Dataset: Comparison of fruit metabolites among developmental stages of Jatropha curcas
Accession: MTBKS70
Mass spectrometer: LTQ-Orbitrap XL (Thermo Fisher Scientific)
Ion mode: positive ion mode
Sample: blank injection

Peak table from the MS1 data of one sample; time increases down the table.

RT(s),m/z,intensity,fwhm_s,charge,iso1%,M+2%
1730,413.233,1.8e4,78,-,-,-
1730,224.067,1.6e4,93,-,-,-
1734,1080.886,2.9e4,8,-,-,-
1738,127.112,1.7e4,42,-,-,-
1738,367.269,1.7e4,23,-,-,-
1740,311.165,1.9e4,36,-,-,-
1740,553.930,1.6e4,44,-,-,-
1742,213.130,4.8e4,120,-,-,-
1742,384.295,4.7e4,29,1,25,-
1742,359.225,3.2e4,59,-,-,-
1742,567.312,2.4e4,25,-,-,-
1744,309.987,2.1e4,32,-,-,-
1746,692.385,2.8e4,11,-,-,-
1746,285.206,2.0e4,99,-,-,-
1750,534.936,4.2e4,19,-,-,-
1750,232.191,3.9e4,15,-,-,-
1750,362.236,2.3e4,30,-,-,-
1750,212.118,1.6e4,265,-,-,-
1751,201.008,4.3e4,298,-,-,-
1751,109.101,2.1e4,55,-,-,-
1751,577.718,1.9e4,36,-,-,-
1751,362.254,1.8e4,103,-,-,-
1751,196.154,1.8e4,36,-,-,-
1751,318.191,1.7e4,61,-,-,-
1751,316.248,1.6e4,15,-,-,-
1753,282.251,1.7e4,90,-,-,-
1755,229.143,2.6e4,59,-,-,-
1755,810.384,1.8e4,44,-,-,-
1757,273.188,5.0e4,158,-,-,-
1759,235.187,4.3e4,17,-,-,-
1759,313.183,2.8e4,214,-,-,-
1759,535.605,2.7e4,25,-,-,-
1759,265.201,2.7e4,11,-,-,-
1761,306.209,5.5e4,131,-,-,-
1761,346.222,2.2e4,65,-,-,-
1761,261.151,1.8e4,36,-,-,-
1763,376.048,1.7e4,53,-,-,-
1763,577.155,1.7e4,148,-,-,-
1765,235.185,7.0e4,13,1,17,-
1765,235.175,6.5e4,72,-,-,-
1767,415.198,4.2e4,13,-,-,-
1767,212.165,3.8e4,15,-,-,-
1767,278.178,3.3e4,28,-,-,-
1767,235.171,2.9e4,29,-,-,-
1767,283.133,2.4e4,17,-,-,-
1769,805.234,2.0e4,17,-,-,-
1769,1080.888,1.8e4,21,-,-,-
1769,246.170,1.7e4,124,-,-,-
1770,258.160,1.8e4,42,-,-,-
1772,242.175,3.0e4,11,-,-,-
1772,246.134,2.0e4,97,-,-,-
1772,114.091,1.8e4,82,-,-,-
1774,179.064,2.6e4,247,-,-,-
1774,419.191,2.1e4,84,-,-,-
1774,173.099,1.7e4,23,-,-,-
1776,315.177,1.8e4,15,-,-,-
1778,378.045,1.7e4,13,-,-,-
1780,293.196,5.5e4,25,-,-,-
1780,310.222,5.0e4,25,-,-,-
1780,283.172,3.1e4,86,-,-,-
1780,272.176,2.2e4,89,-,-,-
1780,392.264,1.9e4,65,-,-,-
1780,316.248,1.6e4,13,-,-,-
1782,417.118,7.0e4,21,1,29,-
1782,324.220,2.4e4,21,-,-,-
1782,235.193,2.0e4,46,-,-,-
1782,272.185,1.9e4,163,-,-,-
1782,1080.552,1.8e4,38,-,-,-
1784,376.251,1.8e4,17,-,-,-
1786,336.220,2.7e4,72,-,-,-
1786,307.990,2.2e4,89,-,-,-
1786,288.217,1.8e4,29,-,-,-
1786,810.389,1.7e4,46,-,-,-
1788,319.193,2.5e4,143,-,-,-
1788,228.168,1.7e4,23,-,-,-
1789,243.159,1.9e4,196,-,-,-
1791,229.143,2.6e4,68,-,-,-
1791,227.128,2.0e4,154,-,-,-
1791,406.335,1.6e4,27,-,-,-
1793,235.175,6.3e4,25,-,-,-
1793,432.277,6.2e4,112,-,-,-
1793,309.206,6.1e4,57,-,-,-
1795,356.279,2.8e4,13,-,-,-
1795,308.207,1.9e4,31,-,-,-
1797,372.228,2.3e4,187,-,-,-
1799,287.167,6.0e4,29,-,-,-
1799,379.287,3.4e4,139,-,-,-
1799,322.204,2.8e4,23,-,-,-
1799,577.713,1.9e4,15,-,-,-
1799,113.060,1.8e4,108,-,-,-
1799,245.222,1.7e4,13,-,-,-
1799,346.222,1.6e4,17,-,-,-
1801,370.212,1.9e4,197,-,-,-
1801,307.191,1.7e4,165,-,-,-
1805,346.259,3.1e4,36,-,-,-
1805,418.262,2.7e4,137,-,-,-
1805,620.319,2.2e4,57,-,-,-
1805,411.700,1.9e4,19,-,-,-
1807,404.246,7.3e4,55,1,25,-
1807,256.263,2.8e4,13,-,-,-
1807,541.948,2.5e4,17,-,-,-
1807,260.185,1.7e4,135,-,-,-
1808,325.248,2.3e4,8,-,-,-
1810,235.186,7.1e4,108,-,-,-
1810,409.202,6.0e4,49,-,-,-
1810,553.595,4.4e4,49,-,-,-
1810,351.198,3.7e4,181,-,-,-
1810,552.355,2.6e4,28,-,-,-
1812,378.045,2.4e4,101,-,-,-
1812,294.264,1.8e4,168,-,-,-
1814,425.175,3.8e4,49,-,-,-
1814,239.164,3.3e4,101,-,-,-
1814,175.096,2.0e4,15,-,-,-
1816,169.086,2.0e4,59,-,-,-
1816,835.410,1.8e4,19,-,-,-
1818,556.941,2.2e4,30,-,-,-
1818,143.070,1.8e4,93,-,-,-
1818,188.737,1.8e4,182,-,-,-
1818,392.228,1.6e4,76,-,-,-
1820,231.159,1.6e4,11,-,-,-
1822,342.227,4.0e4,25,-,-,-
1822,141.127,3.1e4,30,-,-,-
1822,250.183,2.6e4,67,-,-,-
1822,370.259,2.2e4,25,-,-,-
1822,227.182,1.9e4,82,-,-,-
1822,265.180,1.7e4,23,-,-,-
1824,235.169,4.6e4,42,-,-,-
1824,387.220,2.6e4,97,-,-,-
1826,235.175,6.5e4,65,-,-,-
1826,309.987,2.0e4,38,-,-,-
1826,376.027,1.9e4,103,-,-,-
1827,724.439,2.1e4,25,-,-,-
1829,306.191,2.5e4,40,-,-,-
1829,252.243,2.4e4,8,-,-,-
1831,127.112,2.0e4,8,-,-,-
1831,334.222,1.9e4,28,-,-,-
1833,235.169,4.5e4,30,-,-,-
1833,145.122,2.9e4,15,-,-,-
1833,385.204,1.6e4,144,-,-,-
1835,216.149,4.6e4,103,-,-,-
1835,219.195,2.5e4,8,-,-,-
1835,188.730,1.7e4,198,-,-,-
1837,626.279,2.1e4,165,-,-,-
1837,233.175,1.7e4,27,-,-,-
1837,168.123,1.7e4,32,-,-,-
1837,258.170,1.6e4,44,-,-,-
1837,427.212,1.6e4,152,-,-,-
1839,535.270,4.7e4,11,-,-,-
1839,216.146,1.9e4,99,-,-,-
1839,217.143,1.9e4,118,-,-,-
1839,114.091,1.8e4,84,-,-,-
1839,249.109,1.7e4,67,-,-,-
1839,328.248,1.7e4,95,-,-,-
1841,377.272,2.8e4,129,-,-,-
1841,244.227,1.8e4,8,-,-,-
1843,835.409,1.9e4,17,-,-,-
1843,388.251,1.8e4,67,-,-,-
1845,172.115,2.3e4,17,-,-,-
1845,213.167,1.8e4,48,-,-,-
1845,810.387,1.8e4,32,-,-,-
1846,1080.551,1.9e4,19,-,-,-
1846,127.075,1.6e4,92,-,-,-
1848,260.089,3.2e4,21,-,-,-
1848,234.090,2.0e4,15,-,-,-
1850,334.241,4.8e4,55,-,-,-
1850,388.269,2.4e4,165,-,-,-
1850,406.334,1.7e4,149,-,-,-
1850,225.189,1.7e4,36,-,-,-
1852,122.096,2.7e4,15,-,-,-
1852,318.227,2.4e4,127,-,-,-
1852,421.317,2.2e4,30,-,-,-
1852,843.454,2.1e4,181,1,63,-
1852,336.238,2.1e4,125,-,-,-
1852,362.236,1.9e4,142,-,-,-
1852,419.302,1.8e4,23,-,-,-
1852,450.288,1.6e4,38,-,-,-
1852,334.222,1.6e4,19,-,-,-
1854,235.169,4.3e4,53,-,-,-
1858,322.191,3.1e4,8,-,-,-
1858,311.165,2.0e4,21,-,-,-
1860,229.143,3.0e4,25,-,-,-
1860,406.280,2.1e4,153,-,-,-
1862,1121.733,1.8e4,155,-,-,-
1864,101.060,1.9e4,13,-,-,-
1864,145.035,1.6e4,90,-,-,-
1866,396.259,2.8e4,108,-,-,-
1866,250.209,2.2e4,165,-,-,-
1867,304.212,1.8e4,146,-,-,-
1867,215.127,1.7e4,13,-,-,-
1869,255.159,3.5e4,17,-,-,-
1871,348.274,2.5e4,25,-,-,-
1871,823.411,1.8e4,13,-,-,-
1871,553.930,1.7e4,34,-,-,-
1873,285.223,2.6e4,89,-,-,-
1875,211.169,6.0e4,68,-,-,-
1877,376.233,2.2e4,91,-,-,-
1879,227.146,3.5e4,146,-,-,-
1879,229.143,2.0e4,11,-,-,-
1879,183.174,1.7e4,36,-,-,-
1881,245.157,7.4e4,46,-,-,-
